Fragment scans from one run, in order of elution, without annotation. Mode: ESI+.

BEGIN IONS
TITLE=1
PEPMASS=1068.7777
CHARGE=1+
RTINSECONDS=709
360.3244 100
406.3302 92
685.4374 27
407.3335 15
361.3277 14
686.4407 9
END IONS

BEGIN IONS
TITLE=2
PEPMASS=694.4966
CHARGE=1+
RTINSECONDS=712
495.2671 100
551.3300 45
496.2706 22
439.2041 16
552.3339 13
607.3918 8
55.0301 5
184.0741 4
226.9524 3
90.9774 3
END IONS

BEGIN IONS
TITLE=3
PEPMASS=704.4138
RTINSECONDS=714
184.0739 100
226.9521 20
158.9648 11
90.9774 9
185.0778 5
86.0975 4
495.2678 4
END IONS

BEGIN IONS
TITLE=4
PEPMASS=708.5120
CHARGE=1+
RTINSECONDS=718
495.2670 100
551.3301 48
496.2705 30
552.3334 17
439.2047 17
607.3920 8
55.0302 5
440.2069 4
608.3991 3
184.0744 3
END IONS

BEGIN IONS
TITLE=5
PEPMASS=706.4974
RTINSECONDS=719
495.2671 100
184.0738 72
551.3300 37
496.2698 22
439.2043 18
552.3344 9
607.3923 8
55.0297 7
440.2066 3
END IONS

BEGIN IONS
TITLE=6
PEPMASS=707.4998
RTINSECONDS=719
495.2668 100
551.3298 46
184.0737 24
439.2041 17
607.3920 11
496.2697 10
55.0301 5
552.3316 4
END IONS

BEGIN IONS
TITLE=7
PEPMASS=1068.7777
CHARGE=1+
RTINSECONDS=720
360.3243 100
406.3301 89
685.4369 28
361.3275 16
407.3333 13
686.4417 8
146.9822 5
END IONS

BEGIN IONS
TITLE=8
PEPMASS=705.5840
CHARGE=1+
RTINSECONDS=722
184.0738 100
705.5837 57
495.2668 42
551.3296 17
439.2038 7
86.0972 5
90.9773 5
226.9521 4
158.9645 3
185.0772 3
END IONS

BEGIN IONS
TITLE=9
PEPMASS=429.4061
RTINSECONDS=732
158.9644 100
90.9773 83
226.9520 25
338.3423 14
359.0285 6
80.9486 6
301.1425 6
321.3158 6
91.0581 5
189.0166 5
167.0558 5
98.9197 4
317.1357 4
97.1019 4
303.3044 4
107.9671 4
81.0706 3
121.1016 3
96.9223 3
95.0862 3
83.0862 3
END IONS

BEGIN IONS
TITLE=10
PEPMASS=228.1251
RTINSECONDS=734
90.9773 100
228.1248 10
187.0987 5
188.0926 4
158.9644 3
END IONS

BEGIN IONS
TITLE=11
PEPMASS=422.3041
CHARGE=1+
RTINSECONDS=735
90.9774 100
158.9645 53
80.9486 48
82.9457 32
216.9235 23
375.3067 20
226.9516 14
376.3186 7
161.0190 6
71.9829 6
218.9187 5
98.1051 5
109.0766 5
124.0875 4
132.9887 4
150.9769 4
387.9535 4
264.8741 4
92.0435 4
145.0005 3
END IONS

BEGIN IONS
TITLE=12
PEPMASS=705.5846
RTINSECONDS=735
184.0738 100
705.5842 55
495.2674 8
90.9773 7
86.0972 6
226.9522 6
185.0773 4
158.9646 4
551.3320 3
END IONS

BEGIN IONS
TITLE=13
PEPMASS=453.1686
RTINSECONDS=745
112.8962 100
96.9224 93
123.9412 44
122.9249 26
385.1794 25
106.9511 24
90.9773 24
453.1658 22
80.9487 20
114.8935 20
336.8029 14
107.9674 14
158.9647 12
232.8972 11
317.2063 11
359.8195 9
89.0604 7
318.7922 7
174.9382 6
133.0862 5
98.9196 5
216.9235 5
END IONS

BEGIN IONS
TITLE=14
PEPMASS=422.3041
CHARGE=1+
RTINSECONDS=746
90.9773 100
158.9644 63
80.9486 53
82.9456 32
216.9230 23
218.9206 15
375.3094 6
226.9516 5
148.9355 5
149.0185 5
376.3191 4
161.0187 4
422.3058 3
255.9274 3
295.1528 3
331.6788 3
END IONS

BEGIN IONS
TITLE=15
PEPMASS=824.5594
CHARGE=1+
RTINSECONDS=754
162.9561 100
86.0972 59
146.9820 19
184.0738 13
112.8963 12
139.9151 6
114.8936 5
71.0738 5
96.9224 4
95.0863 3
122.9248 3
603.5362 3
156.0424 3
END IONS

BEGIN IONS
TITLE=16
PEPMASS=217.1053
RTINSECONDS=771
176.9722 100
217.1049 88
194.9834 86
151.9401 83
146.9617 70
153.9373 54
192.9786 45
128.9512 37
169.9511 26
174.9557 26
152.9647 23
194.9408 23
212.9518 22
169.9774 20
210.9888 20
171.9478 17
176.9537 17
133.9303 15
88.9692 10
135.9268 9
166.0298 9
170.9749 8
END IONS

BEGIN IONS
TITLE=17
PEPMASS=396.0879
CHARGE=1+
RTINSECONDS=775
239.9720 100
255.0088 36
262.9882 34
221.9616 33
149.0238 31
283.0038 22
266.9601 19
229.0292 16
285.0918 13
253.9873 11
57.0708 9
105.0342 9
240.9748 8
278.0244 8
264.9937 8
257.9826 8
199.9768 8
267.0819 8
211.0184 7
211.9770 7
311.0709 7
296.0353 7
END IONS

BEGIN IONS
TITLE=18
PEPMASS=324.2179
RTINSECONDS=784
278.8214 100
301.8375 26
260.8110 23
301.8963 13
300.8500 12
292.8371 11
276.8253 8
216.8659 5
198.8549 5
279.8255 4
END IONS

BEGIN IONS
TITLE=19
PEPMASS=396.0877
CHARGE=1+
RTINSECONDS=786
239.9720 100
221.9613 43
255.0089 27
262.9883 23
149.0238 20
283.0033 18
266.9600 17
253.9871 11
278.0257 9
229.0297 8
211.9768 7
285.0923 7
57.0707 7
296.0351 7
199.9777 7
257.9828 6
105.0343 6
240.9739 6
311.0702 5
314.8698 5
264.9929 5
55.9353 5
END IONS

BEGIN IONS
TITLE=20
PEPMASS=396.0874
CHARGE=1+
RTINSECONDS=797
239.9719 100
221.9613 39
255.0087 25
149.0238 24
266.9592 18
262.9887 18
283.0036 16
253.9875 14
229.0296 12
199.9776 11
69.1018 10
240.9746 9
57.0707 8
278.0237 8
285.0921 8
257.9814 8
211.9766 7
296.0345 7
159.9696 6
314.8674 6
264.9927 6
105.0340 6
END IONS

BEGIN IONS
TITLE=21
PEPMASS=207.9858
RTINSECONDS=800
184.9696 100
184.9097 14
207.9856 12
198.9852 10
147.0656 9
174.9854 9
203.9337 8
149.9407 5
185.9705 5
73.0292 5
202.9812 5
95.0862 5
123.9740 4
81.0707 4
121.1017 4
107.0859 3
135.1170 3
109.1019 3
179.0494 3
END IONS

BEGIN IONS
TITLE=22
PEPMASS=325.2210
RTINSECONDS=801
278.8213 100
149.0237 43
280.8185 35
98.9848 35
300.8505 30
301.8362 27
301.8961 27
302.9044 27
260.8102 23
216.8653 12
57.0709 6
292.8379 5
221.8709 5
295.8529 5
118.0869 5
109.1018 5
279.8251 5
303.8330 4
302.8703 4
262.8075 4
284.8953 4
83.0859 4
END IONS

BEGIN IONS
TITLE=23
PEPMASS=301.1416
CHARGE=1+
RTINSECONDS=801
253.8813 100
276.8989 77
301.1418 56
215.9018 53
224.8988 49
278.8211 20
197.8911 20
267.8962 20
248.8790 15
226.8944 14
208.8840 13
241.8841 12
219.9487 12
254.8866 12
206.8887 10
235.8709 9
236.8790 9
238.9166 8
255.8835 8
245.0787 8
196.9334 7
220.8848 7
END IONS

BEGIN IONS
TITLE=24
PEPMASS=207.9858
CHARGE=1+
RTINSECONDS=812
184.9697 100
207.9864 13
147.0655 13
198.9851 11
174.9856 8
184.9096 7
203.9345 7
202.9806 7
73.0293 6
95.0863 5
185.9713 5
109.1019 4
179.0006 4
135.1171 4
121.1015 3
107.0863 3
81.0705 3
END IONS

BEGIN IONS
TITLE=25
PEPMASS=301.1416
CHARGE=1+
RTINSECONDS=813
276.8994 100
253.8811 86
301.1414 73
215.9017 39
224.8983 38
278.8208 23
219.9487 21
267.8977 21
197.8909 14
248.8788 13
254.8858 13
235.8710 12
290.9142 12
208.8838 11
206.8882 11
98.1074 11
278.8987 10
196.9321 9
241.8828 9
260.8107 8
226.8943 5
159.9697 5
END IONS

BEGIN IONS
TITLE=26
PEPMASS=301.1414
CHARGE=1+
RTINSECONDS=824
276.8990 100
301.1413 45
253.8806 45
224.8984 26
219.9490 26
215.9018 22
278.8208 22
267.8960 17
235.8705 11
290.9135 11
278.8982 9
245.0791 9
297.0646 9
197.8915 9
226.8940 8
196.9326 8
149.9408 8
284.0301 8
238.9149 7
98.1090 5
248.8792 5
253.0744 4
END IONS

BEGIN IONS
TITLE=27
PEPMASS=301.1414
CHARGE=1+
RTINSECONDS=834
276.8991 100
301.1411 66
253.8808 44
219.9489 30
224.8983 27
215.9021 21
278.8213 20
196.9326 14
267.8972 12
235.8706 10
98.1052 10
159.9695 9
149.9407 9
290.9138 8
206.8879 6
208.8839 5
285.0291 5
284.0316 4
248.8787 4
294.8994 4
272.9444 4
131.9742 4
END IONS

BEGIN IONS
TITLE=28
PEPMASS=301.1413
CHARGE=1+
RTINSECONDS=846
276.8994 100
301.1409 68
253.8813 42
219.9482 30
224.8979 26
278.8214 17
149.9403 13
215.9020 12
290.9139 12
284.0309 12
196.9325 12
267.8969 11
282.0525 10
235.8708 9
208.8842 6
278.8993 5
258.8870 5
209.8920 5
95.0860 5
98.1045 5
206.8879 5
131.9747 4
END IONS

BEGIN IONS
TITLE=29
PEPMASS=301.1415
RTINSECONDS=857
276.8992 100
301.1407 73
219.9491 33
253.8819 25
278.8206 23
224.8993 18
196.9327 14
290.9135 13
282.0502 10
245.0793 6
149.9405 6
284.0308 6
267.8967 6
278.8991 6
214.9423 6
215.9017 5
131.9747 5
285.0294 5
235.8702 5
253.0762 5
98.1052 4
283.0497 4
END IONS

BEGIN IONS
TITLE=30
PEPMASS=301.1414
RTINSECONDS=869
276.8990 100
301.1413 79
219.9486 38
278.8220 29
253.8817 28
149.9404 21
224.8988 21
215.9015 18
196.9332 17
282.0517 13
284.0303 13
267.8958 12
235.8708 12
98.1048 9
131.9746 7
278.8954 7
285.0301 7
290.9146 7
113.9640 7
241.8825 6
272.9442 6
245.0796 5
END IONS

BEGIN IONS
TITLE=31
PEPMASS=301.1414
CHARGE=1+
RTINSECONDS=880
276.8992 100
301.1418 68
219.9482 32
253.8807 28
278.8213 17
196.9330 15
215.9016 14
224.8985 13
159.9694 10
245.0797 9
149.9408 6
282.0521 6
98.1098 6
131.9748 5
272.9430 5
251.8855 5
267.8972 5
98.1038 5
71.0862 5
214.9427 5
113.9638 5
284.0310 5
END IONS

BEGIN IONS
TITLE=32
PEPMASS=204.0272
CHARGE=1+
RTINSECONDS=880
149.0236 100
181.0111 46
57.0708 14
182.9905 7
60.0453 5
195.0269 4
204.0273 4
146.9614 3
182.0116 3
END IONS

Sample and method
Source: Mus musculus
Mass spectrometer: Q Exactive Plus
Study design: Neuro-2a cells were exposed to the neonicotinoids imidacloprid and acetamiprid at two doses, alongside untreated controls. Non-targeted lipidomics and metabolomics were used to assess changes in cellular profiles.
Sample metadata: strain: Neuro-2a; treatment: imidacloprid; material: cells
Dataset: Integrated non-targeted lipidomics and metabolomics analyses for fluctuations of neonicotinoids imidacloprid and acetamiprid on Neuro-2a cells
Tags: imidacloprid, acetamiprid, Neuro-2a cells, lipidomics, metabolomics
